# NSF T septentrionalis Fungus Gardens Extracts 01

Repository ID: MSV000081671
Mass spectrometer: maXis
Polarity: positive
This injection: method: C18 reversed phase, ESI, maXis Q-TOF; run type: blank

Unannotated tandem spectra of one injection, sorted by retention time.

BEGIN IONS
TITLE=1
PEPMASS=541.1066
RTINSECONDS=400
359.0305 100
341.0155 27
418.9945 25
420.9196 24
372.0836 19
489.0462 17
255.9061 17
268.9724 17
233.0398 16
361.0198 16
END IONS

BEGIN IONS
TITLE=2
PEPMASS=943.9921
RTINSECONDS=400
943.9836 100
430.9694 26
752.6730 23
561.8344 20
759.0222 18
672.8440 18
611.0056 17
474.3347 16
682.5942 16
624.9058 15
END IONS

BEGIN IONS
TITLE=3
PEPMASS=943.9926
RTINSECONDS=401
943.9895 100
324.9829 21
634.9374 15
817.9814 15
480.4878 14
609.1694 13
399.1409 12
872.4973 12
285.8150 11
573.2081 11
END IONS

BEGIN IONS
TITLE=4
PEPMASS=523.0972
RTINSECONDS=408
418.9939 100
225.0411 69
400.9777 60
401.9807 36
281.0531 28
402.9809 26
509.8915 25
403.9810 24
191.0217 23
224.0609 21
END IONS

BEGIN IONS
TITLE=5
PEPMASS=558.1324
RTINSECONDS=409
359.0268 100
360.0247 67
299.0584 45
223.0652 39
285.0067 34
361.0290 24
227.0352 23
342.0131 22
373.1031 20
229.0164 19
END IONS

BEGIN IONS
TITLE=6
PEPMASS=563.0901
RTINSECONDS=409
563.0919 100
546.0772 11
400.9856 10
397.0529 8
286.0100 7
457.0004 7
545.0778 7
453.0594 7
404.6941 7
282.1030 6
END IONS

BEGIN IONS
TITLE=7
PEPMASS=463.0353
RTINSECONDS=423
445.0673 100
297.0288 69
315.0445 53
427.0584 51
317.0276 28
428.0520 27
446.0722 20
223.0152 18
241.0200 17
359.2509 16
END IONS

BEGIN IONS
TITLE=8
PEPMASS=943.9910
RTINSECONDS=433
682.6423 100
336.0555 89
457.4176 87
241.2005 75
921.7993 71
442.2947 66
563.2864 61
796.4583 57
830.4805 56
866.8044 55
END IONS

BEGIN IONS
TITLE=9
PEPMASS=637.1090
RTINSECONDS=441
637.1080 100
348.9051 15
184.0709 15
285.0273 13
544.0927 13
261.0175 13
279.0172 13
486.0743 12
276.0924 11
309.2749 11
END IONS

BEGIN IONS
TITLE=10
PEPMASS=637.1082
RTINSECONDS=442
637.1069 100
417.0295 7
359.0227 6
225.0459 6
305.1205 5
362.0327 5
285.0276 5
333.1752 4
322.9216 4
480.1721 4
END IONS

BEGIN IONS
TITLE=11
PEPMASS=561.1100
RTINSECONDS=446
561.1092 100
212.9911 14
281.0477 12
342.1332 11
415.0628 10
474.2657 9
375.2256 8
447.2784 8
192.0978 7
285.0220 7
END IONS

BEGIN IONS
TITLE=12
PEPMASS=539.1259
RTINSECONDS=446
299.0596 100
225.0435 69
281.0505 55
355.0670 35
300.0602 33
359.0337 31
356.0717 28
285.0129 28
223.0635 25
266.9989 21
END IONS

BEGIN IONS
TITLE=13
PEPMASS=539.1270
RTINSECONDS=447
299.0600 100
355.0735 67
227.0242 49
225.0428 35
301.0593 33
223.0639 31
224.0693 30
357.0669 22
282.0526 22
228.0318 21
END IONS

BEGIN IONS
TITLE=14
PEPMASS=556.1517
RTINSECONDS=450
355.0705 100
225.0418 37
299.0615 30
356.0689 25
285.0127 24
281.0504 23
226.0430 13
301.0551 10
266.9987 9
286.0048 8
END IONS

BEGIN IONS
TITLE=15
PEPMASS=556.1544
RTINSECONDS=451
355.0700 100
299.0620 71
225.0454 52
223.0623 39
285.0078 38
356.0735 29
281.0506 27
266.9995 22
286.0141 17
300.0563 16
END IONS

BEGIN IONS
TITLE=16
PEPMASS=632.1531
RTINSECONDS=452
359.0316 100
360.0301 87
355.0695 85
415.0355 60
223.0648 56
299.0605 49
341.0142 37
225.0435 37
266.9987 35
285.0083 30
END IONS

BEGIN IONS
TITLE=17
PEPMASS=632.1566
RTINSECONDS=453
359.0324 100
285.0070 73
346.9713 40
361.0311 37
355.0695 36
357.0627 32
326.9750 30
416.0278 24
224.0769 18
415.0307 18
END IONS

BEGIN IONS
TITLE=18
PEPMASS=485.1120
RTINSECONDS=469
485.1120 100
301.0604 30
227.0421 28
225.0452 22
299.0656 19
283.0474 15
302.0595 13
223.0640 13
226.0429 13
300.0667 12
END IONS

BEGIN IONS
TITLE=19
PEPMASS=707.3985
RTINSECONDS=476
707.3962 100
359.0269 14
417.0444 14
415.0382 12
223.0600 12
370.7783 8
329.9577 7
287.1621 7
665.6137 7
418.0497 7
END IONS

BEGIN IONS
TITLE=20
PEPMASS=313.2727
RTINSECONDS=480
283.0296 100
266.9993 73
225.0419 71
299.0620 64
265.0209 49
248.9870 32
268.0013 24
285.0271 20
284.0306 19
281.0542 14
END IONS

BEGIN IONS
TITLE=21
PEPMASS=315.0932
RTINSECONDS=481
283.0298 100
266.9988 69
225.0421 58
299.0612 54
265.0202 42
284.0306 36
267.9971 31
300.0605 23
281.0509 20
227.0225 17
END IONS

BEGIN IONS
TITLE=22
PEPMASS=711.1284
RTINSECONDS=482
711.1254 100
356.0671 9
361.0307 7
415.0367 6
299.0593 5
360.0416 5
416.0468 4
402.9790 4
301.0353 4
280.7182 4
END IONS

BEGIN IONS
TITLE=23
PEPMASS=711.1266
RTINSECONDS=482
711.1279 100
417.0400 5
285.0063 4
416.0363 4
328.9638 3
361.0522 3
223.0593 3
316.9856 3
420.9980 2
356.1198 2
END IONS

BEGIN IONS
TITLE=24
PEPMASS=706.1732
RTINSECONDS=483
415.0357 100
355.0703 85
359.0330 66
344.9734 62
285.0072 55
416.0352 43
299.0592 37
356.0703 32
400.9877 31
283.0286 31
END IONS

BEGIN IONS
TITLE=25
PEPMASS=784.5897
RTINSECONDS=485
184.0735 100
416.0447 15
573.1500 11
418.0345 10
553.9954 9
769.5320 9
675.3595 8
185.0796 8
782.0845 8
549.4907 8
END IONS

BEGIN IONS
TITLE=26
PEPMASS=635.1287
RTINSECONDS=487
635.1304 100
357.0707 10
227.0434 9
223.0698 6
299.0604 6
355.0694 5
224.0651 5
301.0532 4
285.0189 4
360.0630 4
END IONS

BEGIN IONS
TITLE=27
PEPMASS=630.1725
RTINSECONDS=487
299.0620 100
355.0714 77
223.0622 48
356.0674 45
281.0515 34
225.0435 32
285.0085 22
359.0280 20
357.0682 20
300.0646 20
END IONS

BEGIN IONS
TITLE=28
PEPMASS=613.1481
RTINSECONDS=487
355.0696 100
299.0609 47
359.0326 40
356.0699 37
223.0603 32
360.0187 18
227.0258 16
281.0504 16
342.0161 16
286.0055 14
END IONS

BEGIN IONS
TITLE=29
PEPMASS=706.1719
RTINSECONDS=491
359.0310 100
415.0373 79
360.0271 43
355.0679 43
223.0631 41
416.0336 38
344.9693 36
299.0595 35
281.0472 33
418.9884 29
END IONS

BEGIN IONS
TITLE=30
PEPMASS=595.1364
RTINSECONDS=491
299.0623 100
355.0697 71
225.0448 41
223.0627 35
285.0068 28
300.0581 27
281.0499 20
227.0148 16
286.0098 14
357.0713 14
END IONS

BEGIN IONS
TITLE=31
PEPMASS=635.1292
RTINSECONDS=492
635.1290 100
355.0688 10
357.0695 9
358.0627 8
301.0574 6
356.0694 6
299.0625 5
287.0057 5
300.0619 4
281.0459 3
END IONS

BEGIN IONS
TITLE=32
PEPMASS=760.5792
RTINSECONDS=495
184.0724 100
577.5221 21
313.2716 15
647.3703 14
185.0768 13
578.4993 12
308.1520 11
303.1757 10
546.7547 10
268.1696 10
END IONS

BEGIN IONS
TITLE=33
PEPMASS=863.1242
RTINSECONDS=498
863.1246 100
861.1398 31
603.5230 29
201.1173 19
171.1190 16
356.0825 16
344.9950 15
485.2129 14
225.0700 14
362.9225 14
END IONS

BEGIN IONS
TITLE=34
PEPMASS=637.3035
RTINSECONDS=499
581.2424 100
526.1828 51
393.0871 50
525.1910 49
337.0224 43
582.2425 31
635.1280 26
588.8619 12
189.0513 12
260.9875 12
END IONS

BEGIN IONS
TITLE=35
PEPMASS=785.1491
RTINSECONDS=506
184.0746 100
785.1495 53
599.5021 8
694.6434 8
223.0991 7
186.0911 7
614.4031 7
533.3965 6
299.0628 6
517.1350 6
END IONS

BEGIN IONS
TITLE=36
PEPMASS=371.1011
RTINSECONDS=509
285.0092 100
266.9998 91
268.9795 38
299.0625 36
286.0091 33
281.0506 31
303.0172 28
287.0054 17
267.9916 14
300.0554 12
END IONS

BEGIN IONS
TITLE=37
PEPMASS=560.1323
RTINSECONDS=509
560.1332 100
358.0691 19
287.0067 15
301.0562 14
357.0703 13
225.0452 11
359.0739 11
225.0590 11
284.0529 11
285.0149 10
END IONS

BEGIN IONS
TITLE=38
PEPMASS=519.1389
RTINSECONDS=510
299.0632 100
344.9757 39
300.0603 29
326.9659 22
281.0511 16
283.0299 16
301.0561 13
282.0532 13
225.0434 10
346.9750 8
END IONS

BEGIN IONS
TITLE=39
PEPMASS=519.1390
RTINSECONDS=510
299.0628 100
281.0525 52
344.9769 32
300.0612 26
346.9699 15
239.0935 14
283.0344 14
225.0479 10
328.9609 9
266.9938 9
END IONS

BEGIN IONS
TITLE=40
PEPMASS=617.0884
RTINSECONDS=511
559.1299 100
560.1318 48
561.1263 23
562.1303 13
341.0239 10
377.2012 7
284.9527 6
445.0676 4
401.9909 4
563.1220 4
END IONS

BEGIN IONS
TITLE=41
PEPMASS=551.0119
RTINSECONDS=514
355.0714 100
223.0635 77
225.0387 30
285.0080 28
266.9977 25
299.0608 24
386.4581 15
373.0859 14
207.0290 13
458.4102 13
END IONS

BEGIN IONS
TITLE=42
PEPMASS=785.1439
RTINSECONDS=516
785.1460 100
184.0735 92
356.0693 8
207.9965 8
668.8856 6
416.0361 6
303.0242 6
239.0959 6
423.9973 5
376.2805 5
END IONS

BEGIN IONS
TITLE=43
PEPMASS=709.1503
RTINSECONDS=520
709.1509 100
323.1734 11
357.0776 10
263.2429 9
223.0592 9
356.0744 9
199.1553 9
269.9947 9
293.0323 8
227.0225 7
END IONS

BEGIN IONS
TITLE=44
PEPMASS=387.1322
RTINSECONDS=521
299.0628 100
281.0476 43
225.0435 27
300.0701 27
283.0319 22
265.0244 17
249.9807 15
227.0588 14
317.0870 13
294.0717 11
END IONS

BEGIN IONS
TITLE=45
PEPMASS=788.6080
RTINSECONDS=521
184.0740 100
786.1600 12
283.0431 9
185.0769 8
543.0391 8
407.1440 7
226.0482 7
424.1981 7
523.4721 7
369.1497 7
END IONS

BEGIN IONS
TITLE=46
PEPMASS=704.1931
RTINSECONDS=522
299.0611 100
355.0705 93
359.0283 48
356.0730 39
223.0634 35
285.0110 20
225.0455 20
357.0690 19
281.0527 19
429.0911 17
END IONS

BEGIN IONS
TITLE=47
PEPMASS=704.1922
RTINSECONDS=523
355.0710 100
299.0614 63
223.0634 50
225.0421 34
429.0888 29
356.0689 26
359.0291 26
357.0668 22
430.0881 18
285.0075 15
END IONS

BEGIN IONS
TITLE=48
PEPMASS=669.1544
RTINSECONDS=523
355.0739 100
299.0649 55
356.0668 33
285.0059 21
301.0578 20
281.0519 18
223.0598 18
266.9978 17
357.0723 17
225.0447 17
END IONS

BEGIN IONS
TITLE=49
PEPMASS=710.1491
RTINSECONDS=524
710.1489 100
357.0716 10
299.0577 10
358.0665 9
300.0629 8
301.0567 5
285.0075 5
355.0684 5
356.0679 4
223.0641 3
END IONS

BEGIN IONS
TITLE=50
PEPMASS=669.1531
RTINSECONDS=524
355.0699 100
299.0615 57
341.0236 39
356.0678 32
300.0691 26
359.0300 24
225.0462 23
285.0082 22
287.0051 19
357.0691 17
END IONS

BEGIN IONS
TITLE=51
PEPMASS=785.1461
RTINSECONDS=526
785.1441 100
184.0732 100
185.0777 8
355.0702 6
359.0257 6
360.0368 5
417.0355 5
361.0286 5
358.0485 5
356.0726 4
END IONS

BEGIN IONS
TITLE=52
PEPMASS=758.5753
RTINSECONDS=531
184.0749 100
575.5006 27
313.2704 10
576.5147 9
758.5648 6
433.0086 6
581.0157 6
589.5073 6
298.2784 5
196.8670 5
END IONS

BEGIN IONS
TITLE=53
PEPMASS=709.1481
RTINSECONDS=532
709.1475 100
225.0500 14
231.0686 13
431.0771 13
405.0005 11
326.9846 11
430.1308 9
198.8573 8
189.1327 8
255.2102 8
END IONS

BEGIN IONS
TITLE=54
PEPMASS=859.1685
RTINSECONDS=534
859.1672 100
261.2232 20
184.0711 18
745.6115 18
856.5643 17
299.1639 17
299.0673 17
283.0186 16
821.5368 16
442.2319 16
END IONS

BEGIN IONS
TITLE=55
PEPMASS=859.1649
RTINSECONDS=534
859.1656 100
283.0188 19
603.5246 14
599.5118 11
546.5137 10
857.5975 10
227.0439 10
415.3674 10
443.2451 9
737.5817 9
END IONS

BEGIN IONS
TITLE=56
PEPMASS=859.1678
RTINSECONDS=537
859.1636 100
355.0689 8
356.0782 7
415.0409 7
420.9940 6
504.3422 6
415.2226 5
490.0718 4
419.9966 4
601.5130 4
END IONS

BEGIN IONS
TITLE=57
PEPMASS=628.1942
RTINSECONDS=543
355.0693 100
299.0608 49
285.0102 42
359.0302 30
225.0429 29
223.0637 28
356.0704 22
357.0654 16
281.0501 13
286.0102 12
END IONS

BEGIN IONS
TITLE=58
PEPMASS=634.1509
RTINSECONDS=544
634.1507 100
357.0684 19
358.0701 15
301.0602 11
356.0745 8
287.0078 8
359.0600 7
285.0134 7
355.0708 6
286.0121 5
END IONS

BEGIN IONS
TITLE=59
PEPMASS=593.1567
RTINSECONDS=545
285.0080 100
355.0706 76
299.0604 57
239.0946 54
267.0003 32
268.9789 22
357.0662 18
287.0081 17
286.0093 17
418.9950 17
END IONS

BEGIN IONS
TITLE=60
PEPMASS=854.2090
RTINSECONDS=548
415.0368 100
355.0703 99
359.0302 68
416.0354 51
299.0648 46
357.0486 41
223.0650 41
417.0348 35
341.0147 34
344.9756 31
END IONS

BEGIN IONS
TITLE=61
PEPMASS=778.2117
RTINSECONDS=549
355.0721 100
184.0705 58
299.0559 39
356.0666 38
429.0885 33
693.9930 28
223.0652 26
520.3296 25
357.0730 23
493.3829 23
END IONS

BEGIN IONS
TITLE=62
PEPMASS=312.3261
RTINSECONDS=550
312.3281 100
228.2317 10
203.8654 9
253.1509 9
256.2800 9
269.3069 7
226.1043 6
END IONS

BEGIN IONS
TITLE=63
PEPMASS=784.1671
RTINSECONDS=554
784.1671 100
184.0732 87
357.0663 12
355.0716 11
299.0640 10
359.0299 8
224.0636 7
300.0598 6
301.0613 6
223.0670 5
END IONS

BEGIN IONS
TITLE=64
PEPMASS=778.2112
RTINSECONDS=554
355.0687 100
299.0631 72
223.0637 53
356.0694 39
429.0852 39
357.0687 28
359.0297 26
225.0430 23
341.0181 19
281.0511 17
END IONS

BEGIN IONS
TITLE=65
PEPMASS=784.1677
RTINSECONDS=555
784.1664 100
184.0737 93
355.0691 16
357.0693 16
299.0594 11
185.0731 10
301.0577 9
356.0753 8
358.0846 8
223.0621 8
END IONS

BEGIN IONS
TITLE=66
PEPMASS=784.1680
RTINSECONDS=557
784.1692 100
184.0730 75
357.0656 19
356.0685 19
355.0681 17
223.0623 9
299.0626 8
431.0861 7
300.0552 7
361.0248 6
END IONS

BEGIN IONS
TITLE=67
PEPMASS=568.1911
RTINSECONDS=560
237.0783 100
299.0607 93
355.0696 72
225.0431 52
223.0619 50
285.0091 48
356.0725 35
300.0632 34
281.0496 30
266.9992 23
END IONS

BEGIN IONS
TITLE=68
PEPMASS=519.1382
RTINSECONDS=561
299.0628 100
344.9745 29
281.0533 23
300.0591 22
282.0482 19
283.0315 18
266.9992 15
239.0917 14
517.5151 14
328.9800 13
END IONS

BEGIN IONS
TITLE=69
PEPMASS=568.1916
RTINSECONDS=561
299.0619 100
237.0788 83
285.0098 49
355.0717 48
223.0625 39
225.0416 33
300.0599 29
356.0712 24
281.0502 24
267.0006 20
END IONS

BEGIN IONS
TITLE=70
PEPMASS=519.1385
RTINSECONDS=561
299.0609 100
344.9789 31
300.0614 21
281.0514 18
239.0986 16
301.0706 16
225.0392 15
326.9641 15
267.9945 13
517.3341 11
END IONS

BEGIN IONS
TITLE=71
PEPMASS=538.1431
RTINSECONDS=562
299.0612 100
223.0627 43
225.0435 36
207.0298 15
281.0648 15
226.0442 15
282.0463 13
227.0190 11
471.9664 10
334.3383 9
END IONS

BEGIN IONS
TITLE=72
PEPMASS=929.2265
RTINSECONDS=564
355.0676 100
415.0380 68
299.0645 59
223.0615 48
474.9952 44
359.0334 41
356.0659 41
239.0956 40
489.0541 37
418.9969 34
END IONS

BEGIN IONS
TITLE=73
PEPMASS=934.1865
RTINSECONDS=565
934.1764 100
603.5371 68
617.5079 41
602.5270 36
601.5255 33
852.1641 18
600.5072 18
305.9861 16
187.1481 15
599.5010 15
END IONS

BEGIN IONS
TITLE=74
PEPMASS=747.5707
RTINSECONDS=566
747.5716 100
745.5526 31
603.5330 21
184.0746 19
605.5435 14
467.3727 13
604.5446 12
351.2184 11
606.5780 10
634.4478 9
END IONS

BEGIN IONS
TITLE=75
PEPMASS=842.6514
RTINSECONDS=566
842.6548 100
427.3578 15
840.6693 14
509.1319 14
730.5284 13
840.6361 13
564.0672 12
617.5026 12
418.9922 12
344.1433 11
END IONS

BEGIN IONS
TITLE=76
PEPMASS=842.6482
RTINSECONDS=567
842.6484 100
427.3634 22
517.1468 13
226.0620 13
298.1042 12
543.3275 11
261.1309 11
299.0585 11
425.2313 11
478.0090 10
END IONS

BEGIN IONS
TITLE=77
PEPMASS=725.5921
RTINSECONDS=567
587.5078 100
241.0673 77
223.0577 37
363.2687 24
530.1870 20
329.0884 20
722.6154 20
564.3488 20
239.0488 19
402.6777 18
END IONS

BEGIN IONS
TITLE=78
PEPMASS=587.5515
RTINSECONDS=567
587.5461 100
507.4233 7
173.1382 7
339.3592 7
577.5172 7
293.1981 6
585.5262 6
279.2115 5
269.1505 4
471.2114 4
END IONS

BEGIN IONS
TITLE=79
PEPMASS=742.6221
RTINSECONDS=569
241.0714 100
603.5337 53
184.0689 37
223.0615 36
601.5212 35
242.0713 23
604.5312 22
224.0680 19
308.2906 16
411.3845 15
END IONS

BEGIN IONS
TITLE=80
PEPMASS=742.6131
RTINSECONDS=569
241.0699 100
184.0725 73
603.5340 72
601.5217 39
223.0615 32
602.5221 30
195.0046 28
175.1507 26
195.0635 25
221.0409 24
END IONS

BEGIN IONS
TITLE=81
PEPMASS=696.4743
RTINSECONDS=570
694.1139 100
693.1151 62
599.5072 11
597.4943 9
575.5066 8
600.5042 8
693.4620 7
636.2437 7
551.4664 6
693.5568 6
END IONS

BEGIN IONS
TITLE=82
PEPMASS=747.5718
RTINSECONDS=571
747.5715 100
745.5517 14
311.3084 7
184.0757 6
293.2889 6
636.4591 6
334.1970 5
195.0018 5
744.6187 5
228.0145 5
END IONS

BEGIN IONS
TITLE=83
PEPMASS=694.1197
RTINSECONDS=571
694.1128 100
692.4922 15
597.4836 12
356.0811 10
287.2308 9
550.5113 8
197.1183 8
543.2473 8
256.1442 8
552.4943 8
END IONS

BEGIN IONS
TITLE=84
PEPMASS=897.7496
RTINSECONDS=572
605.2394 100
606.2353 24
897.7510 23
623.2469 19
545.2104 15
621.2311 13
895.7401 11
624.2551 9
615.5082 7
618.5251 7
END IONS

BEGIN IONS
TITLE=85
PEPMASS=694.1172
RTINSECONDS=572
694.1213 100
383.3693 32
576.5210 24
599.4891 23
598.4916 22
385.2740 20
206.1978 20
547.5175 20
226.8799 18
417.2325 18
END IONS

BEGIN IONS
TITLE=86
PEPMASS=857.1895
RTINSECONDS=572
857.1805 100
355.0663 28
357.0737 24
601.5201 18
356.0688 14
341.0246 12
225.0649 12
431.0815 11
300.0640 11
283.0179 10
END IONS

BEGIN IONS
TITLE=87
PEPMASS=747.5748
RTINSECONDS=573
747.5738 100
745.5534 17
184.0771 16
635.4543 5
180.0744 5
745.6588 4
281.9047 4
473.0346 4
317.2094 4
708.6450 4
END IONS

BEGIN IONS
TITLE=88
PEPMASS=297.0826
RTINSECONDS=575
283.0316 100
266.9980 69
281.0503 50
265.0171 29
285.0330 28
225.0425 23
267.9992 22
284.0323 18
248.9868 18
250.9835 11
END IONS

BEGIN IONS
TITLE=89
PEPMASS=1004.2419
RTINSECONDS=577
489.0535 100
355.0729 93
429.0893 55
300.0672 54
357.0557 52
239.0924 45
415.0297 44
430.0935 41
356.0717 38
371.1073 38
END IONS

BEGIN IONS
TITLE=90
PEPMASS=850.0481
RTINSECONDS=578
807.9993 100
355.0752 32
809.0115 24
281.0495 10
356.0736 8
225.0627 8
371.1000 8
299.0639 7
575.5022 6
607.3160 5
END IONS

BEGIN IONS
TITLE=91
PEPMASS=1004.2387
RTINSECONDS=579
355.0714 100
371.0958 68
490.0590 52
281.0486 48
356.0687 48
415.0404 47
400.9833 44
475.0058 43
299.0612 40
357.0688 40
END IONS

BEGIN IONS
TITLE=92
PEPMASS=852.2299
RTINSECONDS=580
355.0704 100
299.0611 62
223.0638 44
429.0874 43
356.0708 35
359.0284 28
357.0693 23
225.0451 18
808.0007 18
371.1008 18
END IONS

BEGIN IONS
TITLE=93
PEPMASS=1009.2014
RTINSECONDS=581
1007.2056 100
1009.1968 92
357.0724 20
491.0491 11
299.0581 11
417.0268 10
371.1096 9
340.2975 8
356.0678 7
479.0023 7
END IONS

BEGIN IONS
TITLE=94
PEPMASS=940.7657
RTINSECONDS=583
809.6281 100
625.5186 69
937.1732 46
921.7623 37
810.6224 37
939.1724 34
767.6291 30
771.6027 28
938.1981 27
217.1063 27
END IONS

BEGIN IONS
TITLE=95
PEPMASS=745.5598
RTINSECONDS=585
745.5604 100
633.4309 22
184.0755 16
222.0482 15
743.5277 13
605.5645 12
634.4391 11
241.0612 10
195.0093 9
726.2126 9
END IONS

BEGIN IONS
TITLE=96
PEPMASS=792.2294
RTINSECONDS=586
355.0703 100
184.0742 68
299.0638 56
359.0327 45
300.0574 36
429.0866 33
493.3864 24
357.0703 23
371.1046 22
430.0879 20
END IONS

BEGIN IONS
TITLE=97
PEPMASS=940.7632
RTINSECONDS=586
940.7637 100
809.6323 71
810.6456 69
811.6389 56
604.5322 35
785.6297 33
881.7570 33
928.1390 33
768.6166 31
619.5228 29
END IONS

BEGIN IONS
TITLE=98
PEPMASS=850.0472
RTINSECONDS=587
808.0058 100
355.0728 33
808.9995 31
300.0660 12
341.0199 10
847.6312 10
239.0942 6
224.0701 6
455.2595 6
679.6073 6
END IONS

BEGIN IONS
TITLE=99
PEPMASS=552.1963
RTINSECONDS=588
225.0436 100
355.0703 99
299.0599 89
285.0096 68
223.0642 47
281.0527 34
226.0403 29
300.0630 26
266.9952 24
550.6298 20
END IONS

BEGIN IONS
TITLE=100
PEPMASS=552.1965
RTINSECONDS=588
299.0617 100
355.0687 58
223.0634 54
285.0101 54
225.0440 41
267.0008 27
300.0588 25
281.0477 23
356.0726 22
239.0951 20
END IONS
